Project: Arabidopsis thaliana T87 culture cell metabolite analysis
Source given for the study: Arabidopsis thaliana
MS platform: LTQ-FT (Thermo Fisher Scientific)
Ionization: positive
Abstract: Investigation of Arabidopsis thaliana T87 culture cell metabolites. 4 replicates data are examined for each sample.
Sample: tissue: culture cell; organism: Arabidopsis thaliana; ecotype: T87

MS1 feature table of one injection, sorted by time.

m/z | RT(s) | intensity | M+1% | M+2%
360.145 | 401 | 6.0e4 | - | -
388.182 | 402 | 3.3e5 | 17 | -
360.150 | 402 | 3.3e5 | - | -
325.113 | 402 | 2.7e5 | 13 | -
325.109 | 402 | 6.4e4 | - | -
458.187 | 402 | 5.8e4 | - | -
388.176 | 403 | 6.1e4 | - | -
649.220 | 404 | 1.3e5 | 32 | -
365.106 | 404 | 8.9e4 | - | -
343.124 | 404 | 7.1e4 | 21 | -
487.167 | 404 | 5.8e4 | - | -
685.241 | 405 | 8.7e4 | - | -
391.114 | 409 | 3.2e5 | 19 | 53
560.163 | 409 | 7.4e4 | - | -
391.121 | 410 | 2.0e6 | 1 | 8
392.124 | 410 | 2.5e5 | 8 | -
429.077 | 410 | 1.1e5 | - | -
624.134 | 411 | 1.4e5 | - | -
241.121 | 411 | 8.9e4 | - | -
586.178 | 412 | 3.9e5 | 21 | 16
374.106 | 412 | 1.0e5 | - | -
1092.383 | 413 | 5.5e4 | - | -
576.137 | 414 | 1.5e5 | 26 | -
897.323 | 414 | 1.1e5 | 44 | -
1239.444 | 414 | 6.7e4 | 46 | -
555.208 | 414 | 2.5e5 | 19 | -
717.261 | 417 | 8.2e4 | 26 | -
522.204 | 419 | 2.3e5 | 18 | -
1026.373 | 419 | 8.6e4 | 38 | -
543.133 | 420 | 2.0e5 | 19 | 13
864.321 | 420 | 8.8e4 | 33 | -
527.159 | 420 | 7.4e4 | - | -
1206.440 | 421 | 8.6e4 | - | -
664.118 | 428 | 4.2e5 | 27 | -
348.071 | 428 | 8.8e4 | - | -
484.117 | 428 | 7.5e4 | - | -
330.118 | 428 | 5.8e4 | - | -
559.122 | 429 | 1.6e5 | - | -
256.081 | 429 | 1.1e5 | - | -
307.083 | 429 | 9.5e4 | - | -
875.170 | 429 | 8.4e4 | - | -
613.160 | 430 | 3.6e5 | 20 | -
824.211 | 430 | 1.2e5 | - | -
412.609 | 430 | 6.9e4 | - | -
460.203 | 434 | 6.6e4 | - | -
519.143 | 434 | 1.3e5 | - | -
308.091 | 436 | 1.0e6 | - | -
615.176 | 436 | 2.1e5 | 23 | -
308.087 | 436 | 2.0e5 | - | -
650.208 | 437 | 3.4e5 | 29 | -
308.092 | 438 | 1.0e6 | 11 | 6
308.095 | 442 | 7.4e4 | - | -
381.080 | 450 | 7.4e4 | - | -
308.092 | 454 | 1.1e5 | - | -
360.150 | 459 | 9.3e4 | 14 | -
294.264 | 467 | 6.0e4 | - | -
294.264 | 484 | 8.4e4 | - | -
230.990 | 562 | 8.1e4 | - | -
500.049 | 570 | 5.5e4 | - | -
210.060 | 572 | 1.4e5 | - | -
210.061 | 575 | 1.2e5 | - | -
407.044 | 578 | 1.4e5 | - | -
423.018 | 578 | 1.2e5 | - | -
402.088 | 578 | 1.1e5 | - | -
210.060 | 587 | 1.2e5 | - | -
230.990 | 593 | 6.6e4 | - | -
294.264 | 613 | 6.0e4 | - | -
308.091 | 614 | 1.0e6 | 10 | 3
664.117 | 614 | 3.1e5 | 22 | -
615.176 | 614 | 2.4e5 | 21 | -
308.087 | 614 | 2.3e5 | 7 | 15
330.119 | 614 | 1.2e5 | - | -
500.119 | 615 | 1.8e5 | - | -
500.049 | 620 | 5.8e4 | - | -
210.061 | 621 | 1.1e5 | - | -
407.044 | 624 | 1.1e5 | - | -
402.088 | 625 | 7.7e4 | - | -
230.990 | 628 | 6.8e4 | - | -
294.264 | 655 | 6.4e4 | - | -
407.044 | 666 | 1.2e5 | 14 | -
210.060 | 666 | 1.2e5 | - | -
423.018 | 667 | 7.7e4 | - | -
402.088 | 669 | 9.5e4 | 12 | -
210.061 | 673 | 1.3e5 | - | -
210.061 | 678 | 9.7e4 | - | -
294.264 | 690 | 6.0e4 | 19 | -
294.264 | 699 | 6.5e4 | - | -
294.263 | 705 | 6.3e4 | 22 | -
307.083 | 719 | 1.6e5 | - | -
613.160 | 720 | 3.0e5 | 20 | 8
307.083 | 720 | 1.6e5 | 33 | -
294.264 | 764 | 5.8e4 | - | -
294.264 | 781 | 6.2e4 | - | -
268.103 | 781 | 1.9e5 | 18 | -
268.104 | 784 | 3.7e5 | 9 | -
286.092 | 804 | 8.1e4 | 15 | -
284.099 | 812 | 6.4e4 | 16 | -
342.141 | 828 | 6.1e4 | 13 | -
294.264 | 846 | 8.9e4 | 15 | -
538.128 | 849 | 6.8e4 | 21 | 11
294.263 | 854 | 7.4e4 | - | -
294.263 | 857 | 7.7e4 | 18 | -
286.092 | 864 | 1.0e5 | 12 | -
286.092 | 866 | 8.6e4 | 14 | -
294.264 | 869 | 6.9e4 | - | -
448.146 | 887 | 1.2e5 | 23 | -
294.264 | 890 | 8.1e4 | - | -
294.264 | 911 | 7.3e4 | - | -
207.113 | 941 | 1.1e5 | 15 | -
331.165 | 941 | 6.1e4 | - | -
414.285 | 942 | 8.6e4 | 32 | -
207.112 | 943 | 1.1e5 | 15 | -
207.113 | 946 | 6.3e4 | - | -
294.264 | 999 | 9.1e4 | - | -
294.264 | 1045 | 9.0e4 | - | -
294.265 | 1047 | 6.4e4 | - | -
786.166 | 1059 | 1.4e5 | 29 | 6
695.320 | 1086 | 7.8e4 | 64 | -
328.233 | 1091 | 6.0e4 | 19 | -
294.264 | 1118 | 8.2e4 | 25 | -
372.260 | 1153 | 6.6e4 | - | -
318.118 | 1154 | 5.5e4 | - | -
702.298 | 1173 | 2.2e5 | 34 | 6
707.253 | 1173 | 8.6e4 | 43 | -
685.271 | 1173 | 5.6e4 | 31 | -
294.264 | 1186 | 1.0e5 | - | -
295.129 | 1189 | 1.3e5 | 15 | -
1219.160 | 1213 | 1.4e5 | - | -
1066.138 | 1213 | 1.1e5 | 152 | -
1421.352 | 1213 | 7.1e4 | - | -
1421.520 | 1213 | 6.7e4 | - | -
853.513 | 1213 | 6.7e4 | - | -
1066.514 | 1214 | 2.6e5 | - | -
1218.444 | 1214 | 2.6e5 | - | -
1218.302 | 1214 | 1.8e5 | 47 | -
948.012 | 1214 | 1.0e5 | - | -
1218.588 | 1215 | 3.6e5 | 11 | 4
1218.732 | 1215 | 3.2e5 | 6 | 8
1218.874 | 1215 | 2.7e5 | - | -
1219.018 | 1215 | 2.0e5 | - | -
1066.263 | 1215 | 1.8e5 | 71 | -
1066.890 | 1215 | 1.3e5 | - | -
947.901 | 1215 | 7.4e4 | 92 | -
1067.016 | 1215 | 6.7e4 | - | -
1066.389 | 1216 | 2.2e5 | - | -
1218.157 | 1216 | 9.3e4 | - | -
1421.854 | 1217 | 7.2e4 | - | -
1278.171 | 1217 | 5.4e4 | - | -
1166.124 | 1231 | 6.8e4 | - | -
294.264 | 1232 | 1.1e5 | 18 | -
294.264 | 1240 | 1.0e5 | 18 | -
741.225 | 1250 | 1.1e6 | 35 | 9
370.612 | 1250 | 1.0e5 | 30 | -
1481.448 | 1250 | 5.6e4 | 89 | 38
763.207 | 1251 | 1.2e5 | 41 | -
700.282 | 1258 | 8.5e4 | 35 | -
294.264 | 1281 | 1.1e5 | 18 | -
294.264 | 1287 | 1.0e5 | - | -
294.264 | 1297 | 1.0e5 | 18 | -
700.282 | 1299 | 5.7e4 | 36 | -
1064.654 | 1305 | 8.0e4 | - | -
570.219 | 1306 | 9.8e4 | 25 | -
1064.940 | 1307 | 9.5e4 | - | -
1064.510 | 1308 | 7.3e4 | - | -
294.264 | 1309 | 8.3e4 | - | -
1064.797 | 1310 | 9.2e4 | - | -
931.821 | 1310 | 5.8e4 | - | -
932.073 | 1312 | 5.5e4 | - | -
1065.082 | 1314 | 7.6e4 | - | -
294.264 | 1315 | 9.8e4 | - | -
803.193 | 1323 | 6.8e4 | - | -
802.993 | 1324 | 5.4e4 | - | -
294.265 | 1328 | 5.9e4 | 33 | -
846.246 | 1360 | 8.5e4 | 51 | -
790.293 | 1366 | 6.1e4 | 46 | -
595.167 | 1369 | 4.8e5 | 30 | 4
617.149 | 1370 | 7.4e4 | 30 | -
696.251 | 1373 | 8.1e4 | 36 | -
540.245 | 1384 | 1.5e5 | 33 | -
545.200 | 1384 | 6.7e4 | - | -
352.160 | 1389 | 6.4e4 | - | -
294.264 | 1392 | 8.1e4 | - | -
1033.018 | 1417 | 1.0e5 | 94 | -
294.264 | 1418 | 9.8e4 | - | -
924.327 | 1421 | 5.7e4 | - | -
681.167 | 1422 | 6.5e4 | 30 | -
503.181 | 1436 | 7.6e4 | - | -
503.192 | 1439 | 1.1e6 | 27 | 3
503.181 | 1439 | 1.5e5 | 30 | -
1063.379 | 1439 | 1.4e5 | 55 | -
543.185 | 1439 | 1.4e5 | - | -
1058.424 | 1440 | 4.2e5 | 61 | -
699.281 | 1440 | 1.3e5 | 46 | -
251.596 | 1440 | 7.6e4 | 28 | -
538.229 | 1441 | 5.5e5 | 31 | 7
540.245 | 1441 | 1.7e5 | 27 | -
538.217 | 1441 | 7.1e4 | 28 | -
928.044 | 1444 | 5.9e4 | - | -
736.319 | 1452 | 6.0e4 | 35 | -
1081.400 | 1453 | 6.4e4 | - | -
